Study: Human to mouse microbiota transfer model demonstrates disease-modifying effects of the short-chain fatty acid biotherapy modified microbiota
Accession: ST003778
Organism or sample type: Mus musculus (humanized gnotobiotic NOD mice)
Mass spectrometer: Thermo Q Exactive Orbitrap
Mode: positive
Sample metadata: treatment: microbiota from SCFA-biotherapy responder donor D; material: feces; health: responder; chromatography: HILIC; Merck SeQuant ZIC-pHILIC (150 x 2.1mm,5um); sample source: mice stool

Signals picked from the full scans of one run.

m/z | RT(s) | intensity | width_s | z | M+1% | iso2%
218.0930 | 614 | 1.4e6 | 47 | - | - | -
387.1905 | 614 | 1.3e6 | 12 | - | - | -
110.0602 | 614 | 1.1e6 | 16 | - | - | -
233.0661 | 614 | 1.1e6 | 18 | - | - | -
277.1399 | 615 | 3.7e6 | 26 | - | - | -
113.0477 | 615 | 1.6e6 | 12 | - | - | -
160.0607 | 615 | 1.5e6 | 17 | - | - | -
316.1015 | 615 | 1.3e6 | 35 | - | - | -
317.1712 | 615 | 1.2e6 | 33 | - | - | -
405.2275 | 615 | 1.1e6 | 8 | - | - | -
258.1453 | 615 | 3.3e6 | 29 | - | - | -
222.0881 | 615 | 2.5e6 | 26 | - | - | -
226.1187 | 615 | 2.2e6 | 18 | - | - | -
228.0739 | 615 | 1.9e6 | 30 | - | - | -
184.1085 | 615 | 1.4e6 | 16 | - | - | -
348.1288 | 615 | 1.3e6 | 24 | - | - | -
431.1786 | 616 | 4.5e6 | 13 | - | - | -
406.1826 | 616 | 4.4e6 | 30 | - | - | -
453.1596 | 616 | 3.6e6 | 14 | - | - | -
375.1762 | 616 | 2.0e6 | 15 | - | - | -
491.2509 | 616 | 1.9e6 | 20 | - | - | -
266.1868 | 616 | 1.5e6 | 30 | - | - | -
541.1566 | 616 | 1.1e6 | 15 | - | - | -
204.1030 | 617 | 5.1e6 | 31 | - | - | -
296.1496 | 617 | 3.9e6 | 17 | - | - | -
456.1912 | 617 | 3.2e6 | 11 | - | - | -
457.2003 | 618 | 1.1e6 | 8 | - | - | -
287.1725 | 618 | 1.1e6 | 19 | - | - | -
399.0835 | 619 | 1.6e6 | 11 | - | - | -
285.1415 | 619 | 1.5e6 | 21 | - | - | -
199.0717 | 619 | 1.5e6 | 25 | - | - | -
248.1028 | 619 | 1.5e6 | 13 | - | - | -
465.1978 | 619 | 1.3e6 | 9 | - | - | -
432.1815 | 619 | 1.3e6 | 14 | - | - | -
283.1282 | 620 | 2.9e6 | 35 | - | - | -
242.0427 | 620 | 2.8e6 | 34 | - | - | -
218.0485 | 620 | 1.3e6 | 17 | - | - | -
175.0794 | 620 | 1.2e6 | 24 | - | - | -
157.0973 | 620 | 9.8e5 | 19 | - | - | -
228.1789 | 621 | 1.0e6 | 25 | - | - | -
178.0614 | 622 | 3.9e6 | 14 | - | - | -
196.0045 | 622 | 3.0e6 | 13 | - | - | -
212.1039 | 622 | 2.8e6 | 18 | - | - | -
231.1171 | 622 | 1.9e6 | 21 | - | - | -
206.0452 | 622 | 1.6e6 | 17 | - | - | -
377.1019 | 622 | 1.5e6 | 12 | - | - | -
407.1846 | 622 | 1.3e6 | 25 | - | - | -
572.1506 | 622 | 1.3e6 | 23 | - | - | -
306.1550 | 622 | 1.2e6 | 40 | - | - | -
331.0997 | 622 | 1.0e6 | 32 | - | - | -
266.1748 | 622 | 9.7e5 | 12 | - | - | -
167.5994 | 623 | 3.9e6 | 14 | - | - | -
318.1668 | 623 | 3.4e6 | 15 | - | - | -
176.0182 | 623 | 2.8e6 | 15 | - | - | -
350.1824 | 623 | 1.4e6 | 17 | - | - | -
411.1860 | 623 | 9.6e5 | 19 | - | - | -
304.1200 | 624 | 2.8e6 | 18 | - | - | -
323.1241 | 624 | 2.6e6 | 19 | - | - | -
157.0611 | 624 | 1.4e6 | 32 | - | - | -
246.1084 | 624 | 1.0e6 | 18 | - | - | -
130.1592 | 624 | 9.6e5 | 11 | - | - | -
286.1408 | 625 | 4.5e6 | 19 | - | - | -
292.1399 | 625 | 3.9e6 | 98 | - | - | -
447.2164 | 625 | 2.2e6 | 18 | - | - | -
309.1441 | 625 | 1.9e6 | 30 | - | - | -
155.0453 | 625 | 1.9e6 | 13 | - | - | -
387.1077 | 625 | 1.8e6 | 18 | - | - | -
215.1392 | 625 | 1.5e6 | 15 | - | - | -
209.1287 | 625 | 1.1e6 | 47 | - | - | -
280.1176 | 625 | 1.1e6 | 14 | - | - | -
165.0760 | 625 | 1.1e6 | 14 | - | - | -
181.0974 | 625 | 1.1e6 | 15 | - | - | -
138.0188 | 625 | 1.0e6 | 14 | - | - | -
303.1227 | 625 | 1.0e6 | 8 | - | - | -
236.0925 | 625 | 9.8e5 | 10 | - | - | -
305.1170 | 625 | 3.3e6 | 11 | - | - | -
306.1817 | 625 | 1.2e6 | 17 | - | - | -
180.0659 | 625 | 1.0e6 | 22 | - | - | -
486.3041 | 626 | 1.8e6 | 21 | - | - | -
221.0926 | 626 | 1.5e6 | 25 | - | - | -
284.1608 | 626 | 1.2e6 | 26 | - | - | -
285.1446 | 626 | 1.1e6 | 12 | - | - | -
132.1190 | 627 | 3.8e6 | 16 | - | - | -
232.1296 | 627 | 3.2e6 | 51 | - | - | -
243.6559 | 627 | 2.5e6 | 17 | - | - | -
132.0886 | 627 | 2.5e6 | 15 | - | - | -
334.1914 | 627 | 2.4e6 | 16 | - | - | -
259.1767 | 627 | 2.2e6 | 17 | - | - | -
132.0657 | 627 | 1.7e6 | 25 | - | - | -
132.1435 | 627 | 1.6e6 | 5 | - | - | -
260.1609 | 627 | 1.6e6 | 11 | - | - | -
219.0977 | 627 | 1.4e6 | 28 | - | - | -
189.1238 | 627 | 1.4e6 | 14 | - | - | -
178.1079 | 627 | 1.2e6 | 14 | - | - | -
154.0843 | 628 | 2.1e6 | 13 | - | - | -
204.1670 | 628 | 1.9e6 | 15 | - | - | -
263.1324 | 628 | 1.4e6 | 33 | - | - | -
392.1371 | 628 | 1.3e6 | 11 | - | - | -
241.1552 | 628 | 1.2e6 | 17 | - | - | -
262.1412 | 628 | 9.8e5 | 16 | - | - | -
426.1539 | 628 | 9.6e5 | 11 | - | - | -
263.1967 | 629 | 2.9e6 | 10 | - | - | -
234.1337 | 629 | 2.5e6 | 23 | - | - | -
239.1140 | 629 | 2.2e6 | 12 | - | - | -
271.1408 | 629 | 1.5e6 | 22 | - | - | -
317.1712 | 629 | 1.5e6 | 25 | - | - | -
271.1653 | 629 | 1.4e6 | 10 | - | - | -
332.1338 | 629 | 1.2e6 | 29 | - | - | -
341.1696 | 630 | 4.0e6 | 11 | - | - | -
188.1035 | 630 | 2.1e6 | 29 | - | - | -
133.0999 | 630 | 1.8e6 | 21 | - | - | -
370.1612 | 630 | 1.6e6 | 15 | - | - | -
475.1934 | 630 | 1.5e6 | 11 | - | - | -
440.2117 | 630 | 1.4e6 | 14 | - | - | -
256.0932 | 630 | 1.3e6 | 23 | - | - | -
204.1239 | 631 | 4.6e6 | 15 | - | - | -
285.1079 | 631 | 4.6e6 | 18 | - | - | -
132.1100 | 631 | 3.2e6 | 12 | - | - | -
132.0918 | 631 | 3.2e6 | 14 | - | - | -
314.1354 | 631 | 2.1e6 | 25 | - | - | -
260.1612 | 631 | 1.4e6 | 5 | - | - | -
410.2012 | 631 | 1.3e6 | 6 | - | - | -
219.1343 | 631 | 1.2e6 | 16 | - | - | -
343.2005 | 631 | 1.2e6 | 12 | - | - | -
322.1399 | 631 | 1.2e6 | 27 | - | - | -
289.1187 | 631 | 1.2e6 | 15 | - | - | -
348.1769 | 631 | 1.0e6 | 11 | - | - | -
203.0559 | 632 | 3.0e6 | 16 | - | - | -
196.6005 | 632 | 1.6e6 | 11 | - | - | -
265.0825 | 632 | 1.5e6 | 25 | - | - | -
193.1422 | 632 | 1.5e6 | 41 | - | - | -
282.1455 | 632 | 1.2e6 | 14 | - | - | -
165.1025 | 632 | 1.1e6 | 20 | - | - | -
192.1238 | 632 | 1.0e6 | 45 | - | - | -
142.0864 | 632 | 9.7e5 | 13 | - | - | -
398.2037 | 633 | 2.6e6 | 20 | - | - | -
374.2174 | 633 | 2.3e6 | 15 | - | - | -
401.1667 | 633 | 1.2e6 | 25 | - | - | -
355.1496 | 633 | 1.0e6 | 7 | - | - | -
347.0952 | 634 | 3.5e6 | 20 | - | - | -
248.0509 | 634 | 1.9e6 | 28 | - | - | -
169.0693 | 634 | 1.5e6 | 16 | - | - | -
343.1441 | 634 | 1.5e6 | 22 | - | - | -
92.1103 | 634 | 1.5e6 | 19 | - | - | -
302.1211 | 634 | 1.3e6 | 26 | - | - | -
124.0395 | 634 | 1.2e6 | 5 | - | - | -
369.1297 | 634 | 1.2e6 | 13 | - | - | -
87.0999 | 634 | 1.0e6 | 15 | - | - | -
456.2079 | 635 | 2.9e6 | 9 | - | - | -
142.0502 | 635 | 2.3e6 | 44 | - | - | -
273.1168 | 635 | 1.8e6 | 15 | - | - | -
152.0709 | 635 | 1.5e6 | 22 | - | - | -
223.1082 | 635 | 1.1e6 | 46 | - | - | -
334.1497 | 635 | 1.1e6 | 7 | - | - | -
504.1691 | 635 | 1.0e6 | 12 | - | - | -
534.1793 | 635 | 9.8e5 | 6 | - | - | -
437.2400 | 635 | 2.5e6 | 15 | - | - | -
313.1392 | 635 | 2.4e6 | 47 | - | - | -
344.1457 | 635 | 1.8e6 | 33 | - | - | -
359.1448 | 635 | 1.5e6 | 10 | - | - | -
230.0834 | 635 | 1.0e6 | 15 | - | - | -
221.1134 | 636 | 4.1e6 | 27 | - | - | -
141.0662 | 636 | 2.2e6 | 13 | - | - | -
132.1126 | 636 | 2.0e6 | 5 | - | - | -
209.0921 | 636 | 1.1e6 | 22 | - | - | -
454.1929 | 636 | 1.0e6 | 8 | - | - | -
449.2322 | 637 | 4.9e6 | 15 | - | - | -
210.0875 | 637 | 3.7e6 | 31 | - | - | -
556.1667 | 637 | 2.6e6 | 38 | - | - | -
268.1178 | 637 | 2.1e6 | 25 | - | - | -
359.1578 | 637 | 1.4e6 | 6 | - | - | -
282.1332 | 637 | 1.3e6 | 28 | - | - | -
406.2080 | 637 | 1.2e6 | 13 | - | - | -
373.2552 | 637 | 1.1e6 | 15 | - | - | -
146.0815 | 638 | 4.2e6 | 15 | - | - | -
114.0550 | 638 | 3.4e6 | 35 | - | - | -
245.1133 | 638 | 2.7e6 | 41 | - | - | -
483.2486 | 638 | 1.3e6 | 26 | - | - | -
326.1453 | 639 | 4.8e6 | 18 | - | - | -
204.1132 | 639 | 4.5e6 | 7 | - | - | -
156.0771 | 639 | 4.3e6 | 16 | - | - | -
196.0612 | 639 | 3.2e6 | 54 | - | - | -
355.2233 | 639 | 3.0e6 | 15 | - | - | -
314.1596 | 639 | 2.6e6 | 49 | - | - | -
383.1817 | 639 | 2.1e6 | 23 | - | - | -
294.1086 | 639 | 1.8e6 | 15 | - | - | -
206.0663 | 639 | 1.7e6 | 18 | - | - | -
250.1435 | 639 | 1.6e6 | 14 | - | - | -
165.0913 | 639 | 1.4e6 | 16 | - | - | -
199.0805 | 639 | 1.2e6 | 23 | - | - | -
327.1530 | 639 | 1.2e6 | 10 | - | - | -
225.0767 | 639 | 1.2e6 | 11 | - | - | -
231.0974 | 639 | 1.0e6 | 26 | - | - | -
298.1486 | 640 | 1.8e6 | 15 | - | - | -
207.1022 | 640 | 1.5e6 | 27 | - | - | -
238.1291 | 640 | 1.2e6 | 17 | - | - | -
250.0328 | 640 | 1.2e6 | 19 | - | - | -
387.1872 | 640 | 1.2e6 | 13 | - | - | -
164.0921 | 641 | 5.0e6 | 19 | - | - | -
175.1083 | 641 | 4.9e6 | 22 | - | - | -
333.1338 | 641 | 1.7e6 | 21 | - | - | -
450.2353 | 641 | 1.5e6 | 15 | - | - | -
291.0848 | 641 | 1.5e6 | 19 | - | - | -
266.1135 | 641 | 1.4e6 | 13 | - | - | -
346.1739 | 641 | 1.3e6 | 8 | - | - | -
280.0924 | 641 | 1.2e6 | 12 | - | - | -
401.1665 | 641 | 1.1e6 | 13 | - | - | -
196.1181 | 641 | 1.1e6 | 27 | - | - | -
494.1493 | 641 | 1.0e6 | 7 | - | - | -
207.0664 | 641 | 9.8e5 | 25 | - | - | -
231.1705 | 642 | 1.4e6 | 17 | - | - | -
211.1181 | 642 | 1.2e6 | 16 | - | - | -
417.2028 | 642 | 1.1e6 | 7 | - | - | -
323.1447 | 642 | 1.1e6 | 16 | - | - | -
433.1222 | 643 | 3.7e6 | 8 | - | - | -
186.1130 | 643 | 3.4e6 | 15 | - | - | -
270.0960 | 643 | 2.8e6 | 8 | - | - | -
208.0938 | 643 | 2.6e6 | 11 | - | - | -
240.0868 | 643 | 2.5e6 | 35 | - | - | -
197.0922 | 643 | 1.9e6 | 22 | - | - | -
354.1665 | 643 | 1.3e6 | 15 | - | - | -
246.1451 | 643 | 1.2e6 | 23 | - | - | -
233.1010 | 643 | 1.1e6 | 16 | - | - | -
267.0976 | 643 | 1.0e6 | 36 | - | - | -
227.1395 | 644 | 3.2e6 | 21 | - | - | -
382.1621 | 644 | 1.9e6 | 9 | - | - | -
241.0817 | 644 | 1.3e6 | 18 | - | - | -
192.0662 | 644 | 1.2e6 | 14 | - | - | -
206.1392 | 644 | 1.2e6 | 27 | - | - | -
232.0477 | 644 | 1.1e6 | 15 | - | - | -
366.2024 | 644 | 1.1e6 | 5 | - | - | -
261.0957 | 645 | 3.5e6 | 36 | - | - | -
378.1760 | 645 | 1.9e6 | 15 | - | - | -
469.1559 | 645 | 1.2e6 | 44 | - | - | -
350.1614 | 645 | 1.1e6 | 9 | - | - | -
399.2601 | 645 | 1.1e6 | 8 | - | - | -
211.0696 | 645 | 2.3e6 | 12 | - | - | -
408.1660 | 645 | 2.3e6 | 12 | - | - | -
331.1000 | 645 | 2.0e6 | 24 | - | - | -
300.1198 | 645 | 1.9e6 | 24 | - | - | -
337.1402 | 645 | 1.3e6 | 17 | - | - | -
329.1340 | 645 | 1.2e6 | 38 | - | - | -
201.0744 | 645 | 1.2e6 | 15 | - | - | -
256.1405 | 645 | 1.2e6 | 17 | - | - | -
190.0905 | 645 | 9.7e5 | 12 | - | - | -
134.0602 | 646 | 2.7e6 | 15 | - | - | -
144.0445 | 647 | 1.7e6 | 16 | - | - | -
300.1443 | 647 | 1.6e6 | 59 | - | - | -
116.0496 | 647 | 1.6e6 | 16 | - | - | -
483.2187 | 647 | 1.3e6 | 16 | - | - | -
581.1621 | 647 | 1.2e6 | 12 | - | - | -
459.0782 | 647 | 1.2e6 | 9 | - | - | -
389.2031 | 647 | 1.2e6 | 21 | - | - | -
172.0608 | 647 | 1.2e6 | 58 | - | - | -
371.1811 | 647 | 1.0e6 | 11 | - | - | -
244.1293 | 648 | 3.3e6 | 35 | - | - | -
246.0166 | 648 | 1.9e6 | 12 | - | - | -
148.0393 | 648 | 1.8e6 | 13 | - | - | -
390.1282 | 648 | 1.7e6 | 22 | - | - | -
271.0814 | 648 | 1.7e6 | 22 | - | - | -
188.1286 | 648 | 1.6e6 | 33 | - | - | -
254.1384 | 648 | 1.5e6 | 14 | - | - | -
232.0818 | 648 | 1.3e6 | 20 | - | - | -
326.1243 | 648 | 1.1e6 | 8 | - | - | -
252.0247 | 649 | 4.1e6 | 18 | - | - | -
415.1148 | 649 | 2.3e6 | 13 | - | - | -
291.1555 | 649 | 2.0e6 | 55 | - | - | -
298.0907 | 649 | 1.6e6 | 14 | - | - | -
234.0878 | 649 | 1.2e6 | 14 | - | - | -
304.1387 | 649 | 1.0e6 | 29 | - | - | -
208.0875 | 650 | 3.3e6 | 13 | - | - | -
208.0282 | 650 | 2.8e6 | 15 | - | - | -
146.0716 | 650 | 2.6e6 | 20 | - | - | -
429.1731 | 650 | 2.3e6 | 16 | - | - | -
333.1159 | 650 | 2.1e6 | 26 | - | - | -
233.1133 | 650 | 1.7e6 | 15 | - | - | -
207.9788 | 650 | 1.6e6 | 11 | - | - | -
265.1184 | 650 | 1.3e6 | 35 | - | - | -
508.1430 | 650 | 1.0e6 | 16 | - | - | -
217.1187 | 651 | 4.9e6 | 43 | - | - | -
208.0774 | 651 | 3.3e6 | 18 | - | - | -
208.0989 | 651 | 2.5e6 | 8 | - | - | -
205.1188 | 651 | 2.0e6 | 23 | - | - | -
138.0433 | 651 | 1.7e6 | 15 | - | - | -
208.1380 | 651 | 1.7e6 | 9 | - | - | -
92.0495 | 651 | 1.0e6 | 12 | - | - | -
167.0820 | 652 | 2.5e6 | 14 | - | - | -
360.1654 | 652 | 2.4e6 | 24 | - | - | -
275.1440 | 652 | 1.2e6 | 22 | - | - | -
324.1113 | 653 | 2.5e6 | 14 | - | - | -
537.1702 | 653 | 1.7e6 | 12 | - | - | -
314.1228 | 653 | 1.5e6 | 21 | - | - | -
348.1562 | 653 | 1.3e6 | 13 | - | - | -
284.1613 | 653 | 1.0e6 | 15 | - | - | -
252.1598 | 653 | 1.0e6 | 14 | - | - | -
227.1282 | 654 | 4.8e6 | 14 | - | - | -
498.1237 | 654 | 4.2e6 | 11 | 1 | 26 | -
288.1438 | 654 | 2.2e6 | 19 | - | - | -
214.1191 | 654 | 1.8e6 | 18 | - | - | -
336.1918 | 654 | 1.3e6 | 18 | - | - | -
209.1179 | 654 | 9.8e5 | 21 | - | - | -
175.0794 | 655 | 2.6e6 | 14 | - | - | -
244.1548 | 655 | 2.4e6 | 17 | - | - | -
559.1513 | 655 | 1.8e6 | 12 | - | - | -
292.0737 | 655 | 1.7e6 | 15 | - | - | -
349.1526 | 655 | 1.5e6 | 11 | - | - | -
260.1025 | 655 | 1.5e6 | 14 | - | - | -
346.1749 | 655 | 1.0e6 | 8 | - | - | -
295.1421 | 655 | 4.2e6 | 15 | - | - | -
196.1086 | 655 | 3.4e6 | 20 | - | - | -
202.1192 | 655 | 1.7e6 | 29 | - | - | -
187.0584 | 655 | 1.4e6 | 25 | - | - | -
222.0877 | 655 | 1.4e6 | 12 | - | - | -
430.1777 | 655 | 1.3e6 | 17 | - | - | -
266.0888 | 655 | 1.1e6 | 32 | - | - | -
400.1815 | 656 | 3.4e6 | 18 | - | - | -
201.0877 | 656 | 1.9e6 | 29 | - | - | -
332.1823 | 656 | 1.7e6 | 76 | - | - | -
413.2408 | 656 | 1.2e6 | 16 | - | - | -
301.0897 | 657 | 3.9e6 | 45 | - | - | -
290.0865 | 657 | 3.2e6 | 17 | - | - | -
319.1498 | 657 | 2.6e6 | 14 | - | - | -
436.1927 | 657 | 1.8e6 | 38 | - | - | -
278.1129 | 657 | 1.7e6 | 12 | - | - | -
237.0896 | 657 | 1.4e6 | 19 | - | - | -
402.1882 | 657 | 1.4e6 | 9 | - | - | -
334.1764 | 658 | 1.8e6 | 16 | - | - | -
172.0721 | 658 | 1.2e6 | 19 | - | - | -
342.1556 | 658 | 1.1e6 | 26 | - | - | -
477.2353 | 658 | 1.0e6 | 11 | - | - | -
176.1286 | 659 | 4.9e6 | 22 | - | - | -
281.1133 | 659 | 3.3e6 | 25 | - | - | -
219.1063 | 659 | 1.2e6 | 25 | - | - | -
326.1253 | 659 | 1.1e6 | 19 | - | - | -
310.0927 | 659 | 1.1e6 | 15 | - | - | -
415.1817 | 659 | 1.0e6 | 20 | - | - | -
127.0392 | 660 | 2.3e6 | 34 | - | - | -
311.1599 | 660 | 1.2e6 | 29 | - | - | -
440.2088 | 660 | 1.0e6 | 14 | - | - | -
132.0919 | 660 | 9.6e5 | 15 | - | - | -
225.0985 | 661 | 1.1e6 | 29 | - | - | -
225.1125 | 662 | 3.9e6 | 15 | - | - | -
179.1071 | 662 | 2.3e6 | 12 | - | - | -
148.0608 | 662 | 2.3e6 | 15 | - | - | -
178.0716 | 662 | 2.1e6 | 22 | - | - | -
384.1881 | 662 | 1.8e6 | 16 | - | - | -
289.1126 | 662 | 1.8e6 | 16 | - | - | -
375.2235 | 662 | 1.4e6 | 17 | - | - | -
328.1382 | 662 | 1.2e6 | 34 | - | - | -
132.1125 | 662 | 1.1e6 | 7 | - | - | -
265.1051 | 663 | 4.0e6 | 14 | - | - | -
214.1081 | 663 | 3.1e6 | 21 | - | - | -
374.2172 | 663 | 1.8e6 | 10 | - | - | -
297.1812 | 663 | 1.5e6 | 20 | - | - | -
304.1760 | 663 | 1.2e6 | 13 | - | - | -
132.0659 | 663 | 1.1e6 | 9 | - | - | -
310.1767 | 663 | 9.6e5 | 10 | - | - | -
375.1924 | 664 | 5.1e6 | 18 | 1 | 26 | -
236.0924 | 664 | 3.2e6 | 20 | - | - | -
421.1584 | 664 | 2.6e6 | 19 | 1 | 40 | -
213.0868 | 664 | 2.5e6 | 32 | - | - | -
359.1443 | 664 | 2.0e6 | 25 | - | - | -
323.1606 | 664 | 1.2e6 | 23 | - | - | -
236.0669 | 664 | 1.0e6 | 14 | - | - | -
381.1646 | 664 | 1.0e6 | 9 | - | - | -
282.1083 | 665 | 2.6e6 | 27 | - | - | -
289.0919 | 665 | 2.5e6 | 63 | - | - | -
227.1143 | 665 | 2.3e6 | 17 | - | - | -
412.1470 | 665 | 1.8e6 | 20 | - | - | -
387.1876 | 665 | 1.8e6 | 21 | - | - | -
350.1430 | 665 | 1.7e6 | 5 | - | - | -
92.1104 | 665 | 1.1e6 | 13 | - | - | -
212.1398 | 665 | 1.0e6 | 12 | - | - | -
202.1081 | 665 | 4.4e6 | 52 | - | - | -
210.0767 | 665 | 2.1e6 | 86 | - | - | -
392.1670 | 665 | 1.8e6 | 16 | - | - | -
368.1530 | 665 | 1.7e6 | 15 | - | - | -
285.1573 | 665 | 9.7e5 | 15 | - | - | -
178.1079 | 666 | 4.6e6 | 28 | - | - | -
278.0888 | 666 | 2.0e6 | 15 | - | - | -
325.1385 | 666 | 1.7e6 | 32 | - | - | -
355.1488 | 666 | 1.7e6 | 21 | - | - | -
129.0662 | 666 | 1.6e6 | 15 | - | - | -
100.0758 | 666 | 1.6e6 | 18 | - | - | -
187.0718 | 666 | 1.5e6 | 19 | - | - | -
223.0956 | 666 | 1.4e6 | 20 | - | - | -
345.2500 | 666 | 1.3e6 | 15 | - | - | -
304.1581 | 666 | 1.2e6 | 8 | - | - | -
360.1284 | 666 | 1.1e6 | 32 | - | - | -
255.1457 | 666 | 1.0e6 | 28 | - | - | -
147.0767 | 667 | 2.0e6 | 22 | - | - | -
334.0924 | 667 | 1.5e6 | 16 | - | - | -
284.1350 | 667 | 1.2e6 | 27 | - | - | -
162.0896 | 667 | 1.0e6 | 13 | - | - | -
448.1931 | 667 | 9.9e5 | 28 | - | - | -
252.0869 | 668 | 4.2e6 | 16 | - | - | -
239.1029 | 668 | 2.0e6 | 23 | - | - | -
205.0566 | 668 | 1.6e6 | 12 | - | - | -
150.0897 | 668 | 1.2e6 | 13 | - | - | -
269.1116 | 669 | 3.3e6 | 46 | - | - | -
